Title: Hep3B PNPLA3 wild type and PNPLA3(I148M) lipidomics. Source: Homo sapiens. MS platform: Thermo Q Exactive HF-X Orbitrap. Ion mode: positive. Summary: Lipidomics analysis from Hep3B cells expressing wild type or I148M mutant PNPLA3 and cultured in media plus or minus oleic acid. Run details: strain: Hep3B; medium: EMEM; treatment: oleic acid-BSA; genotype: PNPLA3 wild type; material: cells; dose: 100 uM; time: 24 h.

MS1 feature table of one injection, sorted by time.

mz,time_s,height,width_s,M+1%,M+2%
992.9215,1351,2.3e6,5,56,20
957.8243,1351,1.6e6,5,64,-
551.5033,1351,1.1e6,5,44,-
826.7431,1353,1.1e6,4,47,-
996.9319,1355,7.0e5,6,61,-
998.8928,1358,7.2e5,5,65,81
1007.8987,1359,2.4e6,6,74,26
1023.8718,1359,7.7e5,6,71,37
703.6551,1359,1.1e6,26,45,-
1058.9678,1359,1.1e6,6,80,30
946.9160,1360,3.3e6,6,77,28
750.7123,1360,2.5e6,6,-,-
1483.3907,1360,1.4e6,4,97,54
1047.9292,1361,2.2e6,6,73,29
981.8835,1361,2.1e6,6,78,-
1069.9870,1361,1.8e6,6,61,23
1032.9523,1361,1.0e6,6,73,30
1098.9997,1361,9.8e5,6,66,30
1068.9884,1361,9.3e5,12,-,-
760.6895,1361,7.6e5,15,-,-
997.8555,1361,7.3e5,6,-,-
1063.9028,1361,7.3e5,6,67,30
1263.1869,1362,1.6e6,6,102,46
647.6333,1363,2.0e6,6,47,11
925.8557,1363,8.0e5,5,67,-
950.9111,1365,7.9e6,5,68,24
1092.9907,1365,7.6e5,5,80,48
729.6590,1366,2.6e6,196,45,14
1436.3103,1366,2.4e6,5,104,61
1212.9892,1366,1.4e6,5,75,31
822.7545,1367,4.4e6,4,58,-
824.7690,1367,2.5e6,4,-,-
577.5183,1367,2.0e6,4,-,-
603.5347,1367,2.0e6,4,-,-
907.7727,1367,1.8e6,5,-,-
881.7577,1367,1.5e6,6,-,-
929.8315,1367,1.5e6,6,-,-
1076.0144,1367,1.4e6,5,73,32
1415.3369,1367,9.1e5,4,50,-
780.7226,1367,8.9e5,5,60,-
786.6000,1367,8.2e5,62,66,-
761.5876,1367,8.0e5,180,-,-
1414.3318,1367,6.3e5,5,-,-
243.2110,1367,6.0e5,5,-,-
257.2263,1367,5.9e5,5,-,-
551.5035,1367,5.6e5,5,-,-
509.4749,1367,5.6e5,28,-,-
894.8844,1368,2.2e6,5,58,19
751.7106,1368,1.4e6,8,49,18
621.6195,1368,1.2e6,9,42,-
1457.3751,1369,1.1e6,9,113,84
776.7276,1369,7.9e5,6,65,-
1724.6263,1369,6.8e5,9,56,26
760.6750,1372,6.9e5,25,-,-
1021.9129,1372,6.9e6,6,71,31
1072.9832,1372,2.8e6,6,81,30
603.5345,1372,1.1e6,6,-,-
1037.8872,1373,2.2e6,6,73,35
717.6740,1373,1.5e6,7,47,14
717.6121,1373,9.9e5,162,-,-
1057.9907,1373,9.6e5,7,89,-
1056.9896,1373,8.4e5,7,-,-
986.8851,1373,6.0e5,34,-,-
995.8975,1375,6.8e6,7,70,25
1046.9680,1375,3.3e6,6,66,23
1011.8695,1375,2.0e6,6,81,37
577.5181,1376,9.8e5,8,47,-
1032.9844,1376,9.2e5,7,56,36
691.6603,1377,1.1e6,7,38,-
211.1329,1377,8.6e5,183,-,-
369.3514,1378,6.1e6,7,32,4
1379.3282,1378,1.7e6,5,114,54
934.9156,1378,8.2e5,7,71,24
383.3669,1379,5.8e5,10,-,-
969.8825,1380,2.5e6,7,70,24
1020.9525,1380,1.2e6,6,54,21
1030.9741,1384,2.3e6,13,79,-
1071.0053,1387,3.1e6,6,80,31
1004.9582,1389,3.7e6,8,72,26
1331.2504,1391,2.6e6,6,105,57
1241.0208,1391,7.0e5,6,100,50
948.9311,1394,1.3e6,8,67,25
778.7445,1394,6.9e5,6,-,-
978.9424,1395,2.0e6,6,66,25
922.9147,1399,5.8e5,6,55,-
1044.9894,1399,5.7e6,12,73,27
760.6746,1400,6.3e5,12,-,-
1492.3703,1401,2.5e6,7,132,80
1104.0455,1401,1.7e6,6,68,33
1470.3963,1401,1.1e6,6,116,70
243.2110,1401,8.3e5,5,-,-
726.6907,1401,8.0e5,42,-,-
779.7392,1402,1.4e6,7,66,15
757.6841,1402,1.0e6,7,70,-
808.7539,1402,1.0e6,7,76,-
257.2264,1402,6.9e5,5,-,-
287.2732,1402,5.8e5,6,-,-
1281.0524,1404,2.8e6,6,93,45
1514.4365,1404,9.0e5,8,82,-
1023.9291,1406,5.7e5,7,64,-
